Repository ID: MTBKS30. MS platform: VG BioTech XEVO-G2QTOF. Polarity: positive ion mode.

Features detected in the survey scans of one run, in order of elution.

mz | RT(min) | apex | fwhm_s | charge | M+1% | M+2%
691.218 | 10.05 | 3.9e2 | 3 | 1 | 64 | -
687.240 | 10.05 | 3.5e2 | 3 | - | - | -
621.269 | 10.05 | 3.5e2 | 4 | - | - | -
687.216 | 10.05 | 2.3e2 | 3 | 1 | 47 | -
638.270 | 10.05 | 2.0e2 | 3 | - | - | -
160.096 | 10.05 | 1.6e2 | 2 | - | - | -
676.219 | 10.05 | 1.3e2 | 5 | - | - | -
223.988 | 10.05 | 2.7e2 | 5 | - | - | -
653.263 | 10.05 | 2.5e2 | 3 | - | - | -
674.197 | 10.05 | 2.1e2 | 3 | - | - | -
128.103 | 10.05 | 2.0e2 | 2 | - | - | -
130.046 | 10.05 | 1.4e2 | 3 | - | - | -
99.510 | 10.05 | 1.4e2 | 3 | - | - | -
641.259 | 10.05 | 1.3e2 | 5 | - | - | -
692.234 | 10.06 | 2.3e2 | 4 | - | - | -
101.073 | 10.06 | 1.5e2 | 4 | - | - | -
637.264 | 10.07 | 4.2e2 | 5 | - | - | -
522.355 | 10.07 | 1.4e2 | 3 | - | - | -
250.958 | 10.07 | 1.5e2 | 1 | - | - | -
111.521 | 10.07 | 5.6e2 | 5 | - | - | -
160.097 | 10.07 | 2.5e2 | 1 | - | - | -
140.995 | 10.07 | 2.5e2 | 8 | - | - | -
131.533 | 10.07 | 2.5e2 | 6 | - | - | -
169.087 | 10.07 | 1.9e2 | 2 | - | - | -
638.255 | 10.07 | 1.6e2 | 2 | - | - | -
267.267 | 10.07 | 1.3e2 | 4 | - | - | -
226.181 | 10.08 | 2.3e2 | 4 | - | - | -
240.162 | 10.08 | 1.6e2 | 4 | - | - | -
128.107 | 10.08 | 1.4e2 | 2 | - | - | -
186.984 | 10.09 | 3.4e2 | 3 | - | - | -
255.234 | 10.09 | 1.5e2 | 2 | - | - | -
674.227 | 10.09 | 1.9e2 | 1 | - | - | -
284.916 | 10.09 | 1.9e2 | 3 | - | - | -
156.988 | 10.09 | 1.7e2 | 2 | - | - | -
220.537 | 10.09 | 1.6e2 | 2 | - | - | -
225.194 | 10.09 | 1.3e2 | 3 | - | - | -
132.530 | 10.10 | 1.3e2 | 9 | - | - | -
112.518 | 10.10 | 2.9e2 | 3 | - | - | -
225.166 | 10.10 | 2.3e2 | 3 | - | - | -
121.064 | 10.10 | 1.5e2 | 2 | - | - | -
131.530 | 10.10 | 1.5e2 | 2 | - | - | -
279.160 | 10.10 | 2.6e2 | 3 | - | - | -
110.019 | 10.10 | 2.5e2 | 9 | - | - | -
317.119 | 10.10 | 1.6e2 | 2 | - | - | -
85.076 | 10.11 | 1.8e2 | 1 | - | - | -
149.931 | 10.11 | 1.8e2 | 3 | - | - | -
279.229 | 10.11 | 1.4e2 | 2 | - | - | -
158.984 | 10.11 | 1.9e2 | 2 | - | - | -
625.264 | 10.12 | 4.1e2 | 3 | 1 | 37 | -
205.085 | 10.12 | 1.3e2 | 4 | - | - | -
190.957 | 10.13 | 1.7e2 | 1 | - | - | -
381.086 | 10.13 | 1.5e2 | 2 | - | - | -
638.265 | 10.13 | 1.4e2 | 2 | - | - | -
140.108 | 10.13 | 1.3e2 | 2 | - | - | -
639.288 | 10.14 | 3.9e2 | 3 | - | - | -
225.197 | 10.14 | 1.5e2 | 6 | - | - | -
688.247 | 10.14 | 2.0e2 | 3 | - | - | -
112.516 | 10.14 | 1.5e2 | 2 | - | - | -
689.236 | 10.14 | 2.7e2 | 2 | - | - | -
721.233 | 10.14 | 2.6e2 | 4 | - | - | -
188.959 | 10.14 | 2.1e2 | 1 | - | - | -
703.226 | 10.15 | 7.2e2 | 4 | 1 | 49 | 33
114.016 | 10.15 | 1.9e2 | 1 | - | - | -
738.226 | 10.15 | 1.7e2 | 2 | - | - | -
279.164 | 10.15 | 1.3e2 | 2 | - | - | -
169.086 | 10.15 | 2.3e2 | 7 | - | - | -
176.092 | 10.15 | 2.1e2 | 3 | - | - | -
149.030 | 10.15 | 2.1e2 | 2 | - | - | -
625.277 | 10.16 | 1.9e2 | 1 | - | - | -
284.912 | 10.16 | 1.6e2 | 3 | - | - | -
715.249 | 10.16 | 1.5e2 | 2 | - | - | -
719.230 | 10.16 | 3.1e2 | 2 | 1 | 64 | -
689.246 | 10.16 | 2.8e2 | 2 | 1 | 35 | -
225.169 | 10.16 | 2.3e2 | 3 | - | - | -
684.270 | 10.16 | 2.0e2 | 6 | - | - | -
149.933 | 10.16 | 1.9e2 | 1 | - | - | -
226.186 | 10.16 | 1.9e2 | 2 | - | - | -
638.275 | 10.17 | 2.2e2 | 4 | - | - | -
704.231 | 10.17 | 4.1e2 | 5 | - | - | -
156.991 | 10.17 | 1.6e2 | 4 | - | - | -
721.249 | 10.17 | 1.3e2 | 4 | - | - | -
94.045 | 10.18 | 2.5e2 | 9 | - | - | -
733.240 | 10.18 | 1.9e2 | 2 | - | - | -
720.219 | 10.18 | 1.7e2 | 3 | - | - | -
113.017 | 10.19 | 2.8e2 | 12 | - | - | -
128.105 | 10.21 | 3.2e2 | 4 | - | - | -
186.987 | 10.21 | 1.4e2 | 3 | - | - | -
240.159 | 10.22 | 1.5e2 | 5 | - | - | -
111.523 | 10.22 | 3.3e2 | 4 | - | - | -
381.086 | 10.22 | 1.7e2 | 4 | - | - | -
140.105 | 10.22 | 1.3e2 | 2 | - | - | -
284.911 | 10.23 | 2.0e2 | 4 | - | - | -
188.956 | 10.23 | 2.3e2 | 4 | - | - | -
148.062 | 10.23 | 1.7e2 | 5 | - | - | -
226.175 | 10.24 | 1.4e2 | 4 | - | - | -
297.243 | 10.24 | 1.3e2 | 8 | - | - | -
283.264 | 10.25 | 5.5e2 | 3 | - | - | -
225.167 | 10.25 | 3.4e2 | 2 | - | - | -
128.107 | 10.26 | 2.9e2 | 3 | - | - | -
223.992 | 10.26 | 3.4e2 | 1 | - | - | -
91.501 | 10.26 | 2.2e2 | 4 | - | - | -
163.044 | 10.26 | 1.7e2 | 2 | - | - | -
140.997 | 10.27 | 1.9e2 | 12 | - | - | -
176.093 | 10.27 | 1.5e2 | 4 | - | - | -
186.982 | 10.27 | 3.5e2 | 8 | - | - | -
163.039 | 10.27 | 2.4e2 | 2 | - | - | -
701.282 | 10.28 | 4.8e2 | 3 | 1 | 30 | -
381.075 | 10.28 | 1.7e2 | 1 | - | - | -
141.984 | 10.28 | 2.4e2 | 11 | - | - | -
148.060 | 10.28 | 1.9e2 | 3 | - | - | -
625.291 | 10.28 | 1.5e2 | 3 | - | - | -
283.262 | 10.29 | 6.0e2 | 7 | - | - | -
101.072 | 10.29 | 1.9e2 | 2 | - | - | -
226.185 | 10.29 | 1.4e2 | 2 | - | - | -
267.267 | 10.29 | 1.4e2 | 3 | - | - | -
700.273 | 10.29 | 1.9e2 | 3 | - | - | -
624.290 | 10.29 | 1.3e2 | 7 | - | - | -
156.989 | 10.30 | 2.4e2 | 2 | - | - | -
163.037 | 10.32 | 2.6e2 | 2 | - | - | -
255.233 | 10.32 | 2.4e2 | 2 | - | - | -
121.065 | 10.33 | 1.5e2 | 8 | - | - | -
130.050 | 10.33 | 2.7e2 | 1 | - | - | -
255.229 | 10.33 | 1.8e2 | 6 | - | - | -
142.122 | 10.34 | 5.3e2 | 4 | - | - | -
160.098 | 10.34 | 2.6e2 | 4 | - | - | -
190.958 | 10.34 | 1.9e2 | 8 | - | - | -
667.283 | 10.34 | 1.5e2 | 4 | - | - | -
182.961 | 10.34 | 1.7e2 | 8 | - | - | -
701.270 | 10.34 | 1.5e2 | 3 | - | - | -
226.183 | 10.37 | 2.1e2 | 4 | - | - | -
223.985 | 10.37 | 1.7e2 | 4 | - | - | -
151.033 | 10.38 | 1.4e2 | 2 | - | - | -
130.045 | 10.38 | 1.6e2 | 4 | - | - | -
223.992 | 10.39 | 2.0e2 | 2 | - | - | -
132.531 | 10.39 | 1.3e2 | 6 | - | - | -
240.160 | 10.39 | 1.6e2 | 3 | - | - | -
283.262 | 10.40 | 5.5e2 | 4 | - | - | -
225.165 | 10.40 | 2.2e2 | 1 | - | - | -
176.092 | 10.40 | 2.1e2 | 5 | - | - | -
149.930 | 10.40 | 1.5e2 | 2 | - | - | -
284.265 | 10.40 | 2.1e2 | 3 | - | - | -
241.215 | 10.40 | 1.4e2 | 2 | - | - | -
142.123 | 10.41 | 4.2e2 | 3 | - | - | -
147.931 | 10.41 | 1.8e2 | 2 | - | - | -
160.099 | 10.41 | 2.2e2 | 2 | - | - | -
225.170 | 10.42 | 2.4e2 | 2 | - | - | -
128.105 | 10.42 | 2.2e2 | 6 | - | - | -
354.408 | 10.42 | 1.3e2 | 3 | - | - | -
131.532 | 10.42 | 2.5e2 | 6 | - | - | -
142.118 | 10.42 | 2.3e2 | 1 | - | - | -
190.952 | 10.42 | 2.1e2 | 3 | - | - | -
637.261 | 10.42 | 1.8e2 | 2 | - | - | -
85.077 | 10.42 | 1.8e2 | 6 | - | - | -
640.271 | 10.43 | 1.4e2 | 2 | - | - | -
623.268 | 10.43 | 2.3e2 | 1 | - | - | -
156.988 | 10.43 | 1.9e2 | 9 | - | - | -
130.050 | 10.43 | 3.2e2 | 4 | - | - | -
675.229 | 10.44 | 1.8e2 | 5 | - | - | -
160.982 | 10.44 | 1.7e2 | 2 | - | - | -
655.319 | 10.44 | 1.3e2 | 2 | - | - | -
638.272 | 10.44 | 1.7e2 | 2 | - | - | -
140.994 | 10.45 | 2.9e2 | 6 | - | - | -
141.984 | 10.45 | 2.6e2 | 2 | - | - | -
90.509 | 10.45 | 3.4e2 | 2 | - | - | -
110.019 | 10.45 | 2.0e2 | 1 | - | - | -
149.934 | 10.45 | 1.6e2 | 2 | - | - | -
301.217 | 10.45 | 3.3e2 | 2 | - | - | -
158.961 | 10.45 | 1.8e2 | 2 | - | - | -
284.264 | 10.46 | 2.3e2 | 7 | - | - | -
267.270 | 10.46 | 2.2e2 | 3 | - | - | -
640.282 | 10.46 | 2.5e2 | 4 | - | - | -
173.132 | 10.47 | 4.4e2 | 3 | - | - | -
169.087 | 10.47 | 1.6e2 | 6 | - | - | -
113.016 | 10.47 | 3.4e2 | 4 | - | - | -
624.269 | 10.47 | 2.6e2 | 2 | - | - | -
94.044 | 10.47 | 1.3e2 | 2 | - | - | -
186.977 | 10.47 | 3.2e2 | 3 | - | - | -
301.213 | 10.48 | 3.4e2 | 2 | - | - | -
111.521 | 10.48 | 6.4e2 | 8 | - | - | -
639.288 | 10.49 | 4.1e2 | 3 | - | - | -
255.209 | 10.49 | 3.4e2 | 6 | - | - | -
624.294 | 10.49 | 2.2e2 | 4 | 1 | 60 | -
255.234 | 10.49 | 2.1e2 | 5 | - | - | -
640.238 | 10.49 | 2.1e2 | 2 | - | - | -
625.286 | 10.49 | 2.0e2 | 2 | - | - | -
116.069 | 10.49 | 1.3e2 | 2 | - | - | -
313.271 | 10.50 | 3.0e2 | 5 | - | - | -
173.129 | 10.50 | 2.6e2 | 3 | - | - | -
640.259 | 10.50 | 1.9e2 | 2 | - | - | -
279.236 | 10.50 | 1.3e2 | 2 | - | - | -
639.266 | 10.50 | 3.7e2 | 3 | - | - | -
147.932 | 10.50 | 1.8e2 | 1 | - | - | -
639.245 | 10.51 | 3.2e2 | 4 | - | - | -
608.283 | 10.51 | 1.8e2 | 3 | - | - | -
163.038 | 10.51 | 3.6e2 | 4 | - | - | -
281.242 | 10.51 | 1.4e2 | 3 | - | - | -
112.519 | 10.54 | 3.9e2 | 2 | - | - | -
141.983 | 10.54 | 3.0e2 | 6 | - | - | -
131.536 | 10.54 | 1.8e2 | 4 | - | - | -
611.163 | 10.54 | 1.7e2 | 3 | - | - | -
579.278 | 10.54 | 1.6e2 | 3 | - | - | -
158.988 | 10.54 | 1.5e2 | 2 | - | - | -
657.258 | 10.54 | 1.5e2 | 4 | - | - | -
99.511 | 10.54 | 1.4e2 | 4 | - | - | -
109.523 | 10.54 | 1.4e2 | 3 | - | - | -
186.980 | 10.54 | 3.3e2 | 5 | - | - | -
140.997 | 10.55 | 2.0e2 | 4 | - | - | -
608.302 | 10.55 | 1.4e2 | 3 | - | - | -
85.076 | 10.55 | 1.8e2 | 5 | - | - | -
160.983 | 10.55 | 1.8e2 | 3 | - | - | -
91.502 | 10.55 | 2.4e2 | 3 | - | - | -
579.287 | 10.56 | 2.6e2 | 2 | - | - | -
169.084 | 10.57 | 2.7e2 | 2 | - | - | -
225.167 | 10.57 | 2.3e2 | 2 | - | - | -
223.986 | 10.57 | 3.8e2 | 2 | - | - | -
149.929 | 10.58 | 1.8e2 | 4 | - | - | -
163.041 | 10.58 | 1.8e2 | 3 | - | - | -
139.987 | 10.58 | 6.1e2 | 25 | - | - | -
156.990 | 10.58 | 2.1e2 | 4 | - | - | -
111.117 | 10.58 | 1.5e2 | 2 | - | - | -
140.995 | 10.59 | 2.3e2 | 5 | - | - | -
622.229 | 10.60 | 3.4e2 | 2 | - | - | -
182.962 | 10.60 | 2.1e2 | 2 | - | - | -
255.235 | 10.60 | 1.9e2 | 3 | - | - | -
186.984 | 10.60 | 2.6e2 | 3 | - | - | -
622.246 | 10.61 | 6.4e2 | 4 | - | - | -
188.958 | 10.61 | 1.4e2 | 1 | - | - | -
655.269 | 10.61 | 1.4e2 | 6 | - | - | -
169.086 | 10.61 | 2.0e2 | 1 | - | - | -
625.270 | 10.61 | 1.7e2 | 3 | - | - | -
226.181 | 10.61 | 1.6e2 | 3 | - | - | -
625.238 | 10.61 | 1.6e2 | 2 | - | - | -
128.104 | 10.62 | 1.6e2 | 8 | - | - | -
624.246 | 10.63 | 6.9e2 | 3 | - | - | -
113.015 | 10.63 | 2.8e2 | 7 | - | - | -
624.274 | 10.63 | 3.8e2 | 3 | - | - | -
85.079 | 10.66 | 1.3e2 | 3 | - | - | -
223.988 | 10.67 | 3.7e2 | 8 | - | - | -
579.286 | 10.67 | 1.6e2 | 2 | - | - | -
283.271 | 10.67 | 2.5e2 | 3 | - | - | -
313.276 | 10.67 | 2.0e2 | 7 | - | - | -
90.505 | 10.68 | 6.9e2 | 7 | - | - | -
110.018 | 10.68 | 1.9e2 | 3 | - | - | -
590.295 | 10.68 | 1.4e2 | 3 | - | - | -
255.231 | 10.71 | 1.4e2 | 3 | - | - | -
142.992 | 10.71 | 1.3e2 | 5 | - | - | -
225.166 | 10.71 | 2.2e2 | 6 | - | - | -
113.018 | 10.72 | 3.7e2 | 9 | - | - | -
186.980 | 10.72 | 3.3e2 | 6 | - | - | -
610.270 | 10.72 | 3.6e2 | 2 | - | - | -
101.070 | 10.72 | 1.9e2 | 3 | - | - | -
281.253 | 10.72 | 1.4e2 | 2 | - | - | -
141.984 | 10.73 | 3.3e2 | 4 | - | - | -
655.278 | 10.73 | 3.1e2 | 11 | - | - | -
91.504 | 10.73 | 2.4e2 | 4 | - | - | -
131.534 | 10.73 | 3.0e2 | 8 | - | - | -
90.510 | 10.73 | 2.3e2 | 2 | - | - | -
256.916 | 10.73 | 1.5e2 | 2 | - | - | -
156.992 | 10.74 | 2.4e2 | 2 | - | - | -
284.912 | 10.74 | 2.3e2 | 7 | - | - | -
225.170 | 10.74 | 2.1e2 | 3 | - | - | -
110.021 | 10.74 | 2.0e2 | 1 | - | - | -
99.512 | 10.74 | 1.4e2 | 3 | - | - | -
112.518 | 10.74 | 4.0e2 | 5 | - | - | -
139.988 | 10.75 | 5.8e2 | 3 | - | - | -
226.181 | 10.75 | 3.0e2 | 2 | - | - | -
354.416 | 10.75 | 1.8e2 | 1 | - | - | -
109.521 | 10.75 | 1.7e2 | 8 | - | - | -
121.066 | 10.75 | 1.4e2 | 2 | - | - | -
354.405 | 10.76 | 2.6e2 | 2 | - | - | -
337.276 | 10.78 | 8.0e2 | 3 | 1 | 32 | -
225.162 | 10.78 | 1.9e2 | 3 | - | - | -
1214.483 | 10.80 | 5.7e2 | 5 | - | - | -
639.248 | 10.80 | 2.3e2 | 3 | - | - | -
640.425 | 10.82 | 2.6e2 | 4 | - | - | -
524.366 | 10.82 | 1.7e2 | 7 | - | - | -
337.273 | 10.82 | 7.9e2 | 12 | - | - | -
636.252 | 10.82 | 5.9e2 | 4 | - | - | -
640.445 | 10.82 | 2.4e2 | 6 | - | - | -
449.265 | 10.82 | 1.5e2 | 8 | - | - | -
645.204 | 10.85 | 1.8e2 | 4 | - | - | -
90.507 | 10.85 | 1.6e2 | 5 | - | - | -
641.253 | 10.85 | 1.5e2 | 5 | - | - | -
671.244 | 10.85 | 1.5e2 | 5 | - | - | -
381.079 | 10.87 | 2.7e2 | 5 | - | - | -
377.332 | 10.87 | 2.5e2 | 4 | - | - | -
487.222 | 10.87 | 1.9e2 | 8 | - | - | -
671.304 | 10.87 | 1.6e2 | 4 | - | - | -
715.303 | 10.88 | 6.4e2 | 6 | - | - | -
297.245 | 10.88 | 3.8e2 | 2 | - | - | -
689.251 | 10.88 | 3.8e2 | 6 | - | - | -
605.237 | 10.88 | 3.8e2 | 5 | - | - | -
591.382 | 10.88 | 3.8e2 | 11 | - | - | -
265.254 | 10.88 | 2.7e2 | 10 | - | - | -
625.262 | 10.88 | 2.5e2 | 2 | - | - | -
635.418 | 10.88 | 2.4e2 | 13 | - | - | -
223.985 | 10.88 | 2.3e2 | 6 | - | - | -
614.487 | 10.88 | 1.7e2 | 13 | - | - | -
299.263 | 10.88 | 1.6e2 | 5 | - | - | -
227.203 | 10.88 | 1.5e2 | 13 | - | - | -
247.240 | 10.88 | 1.4e2 | 6 | - | - | -
249.257 | 10.89 | 4.3e2 | 5 | - | - | -
685.272 | 10.89 | 3.7e2 | 8 | - | - | -
731.360 | 10.89 | 3.0e2 | 10 | - | - | -
655.261 | 10.89 | 2.8e2 | 11 | - | - | -
624.254 | 10.89 | 2.5e2 | 5 | - | - | -
255.238 | 10.89 | 2.1e2 | 12 | - | - | -
242.282 | 10.89 | 1.9e2 | 4 | - | - | -
670.314 | 10.89 | 1.9e2 | 9 | - | - | -
121.062 | 10.89 | 1.6e2 | 8 | - | - | -
422.384 | 10.89 | 1.6e2 | 2 | - | - | -
354.413 | 10.89 | 1.4e2 | 6 | - | - | -
226.176 | 10.90 | 5.9e2 | 7 | - | - | -
503.337 | 10.90 | 5.2e2 | 12 | - | - | -
465.380 | 10.90 | 4.5e2 | 10 | - | - | -
263.236 | 10.90 | 4.4e2 | 7 | - | - | -
459.314 | 10.90 | 4.4e2 | 7 | 1 | 43 | -
255.233 | 10.90 | 3.9e2 | 11 | - | - | -
284.264 | 10.90 | 3.7e2 | 7 | - | - | -
421.352 | 10.90 | 3.6e2 | 9 | - | - | -
547.359 | 10.90 | 3.5e2 | 14 | - | - | -
509.405 | 10.90 | 3.2e2 | 9 | - | - | -
373.262 | 10.90 | 2.1e2 | 4 | - | - | -
91.504 | 10.90 | 1.6e2 | 11 | - | - | -
691.406 | 10.92 | 6.5e2 | 8 | - | - | -
503.331 | 10.92 | 6.4e2 | 10 | - | - | -
673.295 | 10.92 | 6.0e2 | 4 | - | - | -
624.286 | 10.92 | 5.7e2 | 10 | - | - | -
459.307 | 10.92 | 5.5e2 | 7 | - | - | -
377.322 | 10.92 | 5.1e2 | 11 | - | - | -
352.317 | 10.92 | 4.0e2 | 7 | - | - | -
674.288 | 10.92 | 3.5e2 | 3 | - | - | -
110.018 | 10.92 | 3.1e2 | 11 | - | - | -
723.471 | 10.92 | 2.5e2 | 10 | - | - | -
466.412 | 10.92 | 2.4e2 | 4 | - | - | -
235.171 | 10.92 | 2.3e2 | 8 | - | - | -
679.431 | 10.92 | 2.1e2 | 8 | - | - | -
421.364 | 10.92 | 1.9e2 | 18 | - | - | -
525.216 | 10.92 | 1.7e2 | 8 | - | - | -
811.504 | 10.92 | 1.6e2 | 17 | - | - | -
510.441 | 10.92 | 1.6e2 | 13 | - | - | -
123.114 | 10.92 | 1.5e2 | 10 | - | - | -
109.099 | 10.92 | 1.4e2 | 12 | - | - | -
656.273 | 10.92 | 1.4e2 | 10 | - | - | -
620.260 | 10.94 | 7.5e2 | 4 | - | - | -
627.664 | 10.94 | 6.8e2 | 7 | - | - | -
377.327 | 10.94 | 5.7e2 | 14 | - | - | -
635.409 | 10.94 | 3.0e2 | 11 | - | - | -
181.121 | 10.94 | 2.4e2 | 14 | - | - | -
198.152 | 10.94 | 1.9e2 | 8 | - | - | -
241.215 | 10.94 | 1.9e2 | 10 | - | - | -
611.257 | 10.94 | 1.7e2 | 9 | - | - | -
433.154 | 10.94 | 1.6e2 | 6 | - | - | -
767.493 | 10.94 | 1.6e2 | 11 | - | - | -
679.451 | 10.94 | 1.4e2 | 10 | - | - | -
715.287 | 10.95 | 5.9e2 | 10 | - | - | -
149.021 | 10.95 | 5.7e2 | 13 | - | - | -
415.280 | 10.95 | 5.2e2 | 10 | - | - | -
153.128 | 10.95 | 4.5e2 | 11 | - | - | -
670.257 | 10.95 | 4.4e2 | 20 | - | - | -
482.405 | 10.95 | 4.3e2 | 11 | - | - | -
570.458 | 10.95 | 3.2e2 | 8 | - | - | -
526.439 | 10.95 | 2.8e2 | 10 | - | - | -
371.254 | 10.95 | 2.6e2 | 16 | - | - | -
207.157 | 10.95 | 2.2e2 | 8 | - | - | -
483.402 | 10.95 | 2.2e2 | 12 | - | - | -
652.247 | 10.95 | 1.7e2 | 17 | - | - | -
438.390 | 10.95 | 1.6e2 | 10 | - | - | -
652.287 | 10.95 | 1.5e2 | 6 | - | - | -
130.156 | 10.95 | 1.3e2 | 10 | - | - | -
672.264 | 10.99 | 4.2e2 | 13 | - | - | -
655.279 | 10.99 | 4.1e2 | 8 | - | - | -
136.021 | 10.99 | 2.8e2 | 11 | - | - | -
268.083 | 10.99 | 2.2e2 | 14 | - | - | -
223.990 | 10.99 | 1.9e2 | 6 | - | - | -
279.093 | 10.99 | 1.3e2 | 9 | - | - | -
643.271 | 11.01 | 6.4e2 | 9 | - | - | -
670.280 | 11.01 | 5.0e2 | 19 | - | - | -
110.020 | 11.01 | 3.0e2 | 17 | - | - | -
143.125 | 11.01 | 2.6e2 | 8 | - | - | -
169.085 | 11.01 | 2.3e2 | 7 | - | - | -
212.129 | 11.01 | 2.2e2 | 18 | - | - | -
198.144 | 11.01 | 1.9e2 | 10 | - | - | -
121.065 | 11.01 | 1.5e2 | 28 | - | - | -
605.271 | 11.03 | 4.0e2 | 7 | - | - | -
295.226 | 11.03 | 2.0e2 | 18 | - | - | -
184.987 | 11.03 | 1.8e2 | 8 | - | - | -
289.143 | 11.03 | 1.6e2 | 7 | - | - | -
699.304 | 11.05 | 7.1e2 | 8 | 1 | 49 | -
1262.563 | 11.05 | 4.1e2 | 7 | - | - | -
482.399 | 11.05 | 2.3e2 | 6 | - | - | -
717.294 | 11.05 | 1.8e2 | 18 | - | - | -
182.987 | 11.05 | 1.5e2 | 22 | - | - | -
459.327 | 11.05 | 1.3e2 | 8 | - | - | -
669.278 | 11.08 | 6.5e2 | 13 | - | - | -
235.183 | 11.08 | 2.3e2 | 16 | - | - | -
685.255 | 11.08 | 2.2e2 | 14 | - | - | -
683.320 | 11.08 | 1.9e2 | 9 | - | - | -
210.148 | 11.08 | 1.4e2 | 15 | - | - | -
1218.537 | 11.12 | 7.6e2 | 7 | - | - | -
